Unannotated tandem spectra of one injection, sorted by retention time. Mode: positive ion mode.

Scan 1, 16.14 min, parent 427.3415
{{427.337, 100%}, {158.965, 22%}, {184.887, 21%}, {327.352, 19%}, {226.961, 16%}, {156.012, 16%}, {132.987, 15%}, {107.966, 14%}, {190.969, 14%}, {191.079, 14%}, {137.129, 14%}, {367.178, 14%}, {253.123, 14%}, {293.083, 13%}, {258.995, 12%}, {425.292, 12%}, {253.085, 12%}, {285.141, 12%}}

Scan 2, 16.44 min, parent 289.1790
{{124.087, 100%}, {148.087, 58%}, {166.097, 53%}, {165.114, 42%}, {231.125, 36%}, {167.104, 16%}, {125.091, 16%}, {189.114, 12%}, {190.101, 12%}, {172.091, 11%}, {191.099, 10%}, {230.132, 8%}, {107.058, 7%}, {149.089, 7%}, {105.047, 7%}, {108.049, 6%}, {207.125, 6%}, {165.143, 5%}}

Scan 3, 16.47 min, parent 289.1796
{{124.087, 100%}, {165.114, 50%}, {148.087, 37%}, {166.100, 36%}, {231.123, 17%}, {190.098, 15%}, {149.091, 9%}, {125.087, 9%}, {107.060, 7%}, {213.128, 7%}, {167.888, 6%}, {207.130, 6%}, {167.101, 6%}, {177.093, 6%}, {164.117, 5%}, {230.147, 5%}, {215.017, 5%}, {216.095, 5%}}

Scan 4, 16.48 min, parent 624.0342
{{622.029, 100%}, {540.006, 13%}, {477.987, 6%}, {558.015, 6%}, {624.034, 4%}, {393.971, 4%}, {455.985, 3%}, {475.993, 3%}, {415.971, 2%}, {331.953, 2%}}

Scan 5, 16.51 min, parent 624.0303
{{622.027, 100%}, {540.003, 12%}, {477.986, 6%}, {558.013, 5%}, {393.970, 3%}, {624.030, 3%}, {455.987, 3%}, {475.992, 3%}, {331.953, 2%}, {413.976, 2%}}

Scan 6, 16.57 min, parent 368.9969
{{124.087, 100%}, {165.114, 15%}, {148.086, 14%}, {189.112, 9%}, {355.952, 8%}, {206.141, 7%}, {247.931, 5%}, {125.090, 5%}, {309.961, 5%}, {149.091, 5%}, {161.032, 5%}, {230.144, 5%}, {124.138, 5%}, {250.134, 4%}, {247.167, 4%}, {190.926, 4%}, {107.066, 4%}, {254.935, 4%}}

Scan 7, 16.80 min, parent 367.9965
{{355.953, 100%}, {229.923, 74%}, {245.937, 73%}, {119.085, 69%}, {247.936, 60%}, {311.954, 57%}, {122.982, 54%}, {165.941, 53%}, {248.903, 52%}, {349.967, 50%}, {212.926, 48%}, {188.922, 47%}, {331.218, 46%}, {220.878, 45%}, {246.875, 45%}, {304.012, 45%}, {261.102, 44%}, {285.358, 44%}}

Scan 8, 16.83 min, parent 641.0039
{{602.023, 100%}, {540.022, 23%}, {637.972, 17%}, {532.705, 16%}, {582.014, 16%}, {538.012, 14%}, {518.005, 13%}, {234.961, 12%}, {250.938, 12%}, {268.982, 12%}, {483.940, 12%}, {232.925, 12%}, {269.981, 12%}, {306.910, 12%}, {357.064, 11%}, {186.084, 11%}, {246.988, 11%}, {332.937, 11%}}

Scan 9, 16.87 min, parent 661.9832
{{602.020, 100%}, {603.020, 40%}, {582.011, 21%}, {491.732, 20%}, {659.982, 20%}, {562.006, 16%}, {362.889, 15%}, {539.998, 15%}, {639.970, 14%}, {640.994, 14%}, {373.783, 13%}, {372.971, 13%}, {471.273, 13%}, {261.928, 13%}, {268.003, 12%}, {562.044, 12%}, {332.939, 12%}, {351.975, 12%}}

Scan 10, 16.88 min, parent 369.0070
{{271.934, 100%}, {247.932, 96%}, {243.939, 71%}, {229.924, 64%}, {355.949, 63%}, {353.954, 62%}, {275.159, 57%}, {269.938, 50%}, {299.985, 48%}, {311.944, 46%}, {120.974, 44%}, {285.949, 43%}, {351.964, 42%}, {245.933, 38%}, {268.987, 37%}, {328.999, 37%}}

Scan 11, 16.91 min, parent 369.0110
{{331.956, 100%}, {229.923, 82%}, {271.934, 79%}, {355.954, 76%}, {313.943, 75%}, {272.938, 74%}, {243.939, 72%}, {297.987, 72%}, {286.935, 71%}, {353.955, 65%}, {247.932, 64%}, {267.940, 63%}, {120.974, 61%}, {245.933, 59%}, {311.945, 57%}, {248.981, 54%}, {296.936, 53%}, {270.977, 51%}}

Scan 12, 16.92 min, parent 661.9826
{{602.019, 100%}, {582.023, 18%}, {532.763, 18%}, {657.970, 17%}, {658.987, 15%}, {518.001, 15%}, {345.874, 15%}, {643.988, 15%}, {362.892, 14%}, {641.996, 14%}, {659.962, 14%}, {603.022, 14%}, {641.005, 14%}, {342.032, 13%}, {220.877, 12%}, {338.998, 12%}, {371.954, 11%}, {540.011, 11%}}

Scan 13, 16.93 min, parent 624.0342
{{622.031, 100%}, {540.006, 11%}, {477.988, 5%}, {558.016, 4%}, {475.994, 3%}, {393.971, 3%}}

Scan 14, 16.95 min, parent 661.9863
{{602.020, 100%}, {539.999, 28%}, {603.029, 22%}, {520.006, 16%}, {289.921, 15%}, {563.022, 15%}, {455.986, 13%}, {393.967, 13%}, {456.989, 13%}, {551.896, 12%}, {657.981, 12%}, {622.025, 12%}, {317.991, 12%}, {368.967, 11%}, {583.032, 11%}, {521.987, 11%}, {639.958, 11%}, {489.278, 10%}}

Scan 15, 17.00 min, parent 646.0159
{{644.010, 100%}, {179.957, 11%}, {469.010, 11%}, {186.930, 10%}, {622.044, 9%}, {522.743, 9%}, {371.000, 8%}, {528.707, 8%}, {577.920, 8%}, {305.970, 8%}, {457.732, 8%}, {317.193, 8%}, {482.744, 8%}, {617.942, 8%}, {203.888, 7%}, {438.737, 7%}, {388.101, 7%}, {520.766, 7%}}

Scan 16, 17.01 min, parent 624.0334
{{622.029, 100%}, {540.005, 11%}, {477.989, 5%}, {558.016, 4%}, {475.992, 3%}, {393.970, 3%}, {455.988, 3%}, {624.033, 2%}, {413.976, 2%}}

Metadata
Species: Homo sapiens
MS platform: maXis
Sample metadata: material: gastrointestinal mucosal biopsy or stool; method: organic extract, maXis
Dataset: Human dataset
